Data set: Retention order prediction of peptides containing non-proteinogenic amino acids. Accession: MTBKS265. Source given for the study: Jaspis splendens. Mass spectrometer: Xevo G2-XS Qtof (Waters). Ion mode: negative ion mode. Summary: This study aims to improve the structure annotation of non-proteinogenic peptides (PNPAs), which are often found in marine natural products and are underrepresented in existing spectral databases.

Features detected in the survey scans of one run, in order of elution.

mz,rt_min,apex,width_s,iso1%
190.928,13.65,3.9e2,1,-
145.933,13.65,4.7e2,2,-
263.865,13.65,3.6e2,7,-
101.941,13.66,3.6e2,3,-
217.859,13.66,3.1e2,1,-
218.865,13.66,2.4e2,1,-
102.953,13.66,3.7e2,1,-
307.866,13.66,3.1e2,1,-
263.858,13.66,2.8e2,1,-
235.928,13.67,4.5e2,1,-
262.862,13.67,2.5e2,1,-
307.851,13.67,5.2e2,2,-
190.930,13.68,4.5e2,2,-
217.862,13.68,4.1e2,1,-
217.854,13.68,2.4e2,2,-
217.858,13.70,2.9e2,1,-
235.921,13.70,3.6e2,1,-
102.945,13.70,3.9e2,1,-
235.926,13.70,3.8e2,1,-
263.868,13.71,3.8e2,1,-
336.861,13.71,3.0e2,1,-
235.932,13.71,2.6e2,1,-
262.864,13.71,2.5e2,1,-
263.864,13.72,3.7e2,1,-
217.864,13.73,4.4e2,1,-
453.782,13.73,2.6e2,1,-
101.938,13.74,3.9e2,1,-
352.846,13.74,2.6e2,1,-
145.926,13.75,3.1e2,1,-
217.860,13.75,3.0e2,1,-
102.945,13.76,3.5e2,1,-
190.928,13.76,5.3e2,1,-
145.934,13.77,4.4e2,1,-
101.940,13.77,2.6e2,2,-
235.931,13.77,2.4e2,1,-
145.925,13.77,2.3e2,1,-
190.925,13.78,4.4e2,1,-
336.861,13.78,2.4e2,1,-
352.856,13.78,3.7e2,1,-
101.937,13.78,2.2e2,1,-
263.866,13.79,4.6e2,2,-
235.923,13.79,3.7e2,1,-
217.858,13.79,3.2e2,1,-
145.933,13.80,5.3e2,1,-
190.928,13.80,5.0e2,3,-
235.933,13.80,2.3e2,1,-
102.945,13.80,4.0e2,1,-
217.862,13.82,3.4e2,2,-
263.863,13.83,3.2e2,1,-
145.929,13.83,4.9e2,3,-
102.944,13.84,3.0e2,1,-
352.844,13.84,2.5e2,1,-
352.852,13.85,3.5e2,1,-
146.943,13.85,4.8e2,2,10
146.935,13.85,4.5e2,2,-
235.922,13.85,2.6e2,1,-
235.930,13.86,2.5e2,1,-
263.871,13.86,2.7e2,1,-
145.942,13.87,2.2e2,0,-
263.867,13.88,3.6e2,1,-
146.932,13.89,2.9e2,1,-
262.860,13.89,2.6e2,1,-
307.854,13.89,4.2e2,1,-
145.935,13.90,4.1e2,1,-
235.926,13.90,3.6e2,3,-
102.944,13.90,2.8e2,1,-
235.933,13.90,2.7e2,1,-
263.864,13.90,2.9e2,1,-
307.857,13.91,4.6e2,1,-
146.933,13.91,3.4e2,1,-
190.928,13.91,3.9e2,1,-
352.851,13.92,3.1e2,2,-
307.852,13.92,4.5e2,2,-
101.940,13.92,3.5e2,2,-
145.935,13.92,3.0e2,1,-
190.925,13.93,3.4e2,1,-
145.930,13.94,4.9e2,4,-
218.865,13.94,2.8e2,2,-
307.864,13.95,3.8e2,2,-
235.917,13.95,2.2e2,1,-
263.868,13.96,3.9e2,1,-
102.947,13.96,5.6e2,4,-
235.930,13.96,2.5e2,1,-
190.923,13.97,3.5e2,0,-
190.927,13.98,4.3e2,1,-
217.860,13.99,3.0e2,2,-
145.933,13.99,4.1e2,1,-
307.851,13.99,3.5e2,1,-
101.943,13.99,3.8e2,1,-
235.922,14.00,3.0e2,2,-
190.924,14.00,2.6e2,1,-
263.867,14.00,4.5e2,1,29
145.929,14.01,4.0e2,4,-
235.927,14.01,3.1e2,1,-
307.855,14.01,5.8e2,1,-
190.932,14.01,2.8e2,1,-
352.852,14.01,2.6e2,3,-
146.948,14.05,2.2e2,1,-
146.934,14.06,3.9e2,1,-
307.849,14.06,3.2e2,1,-
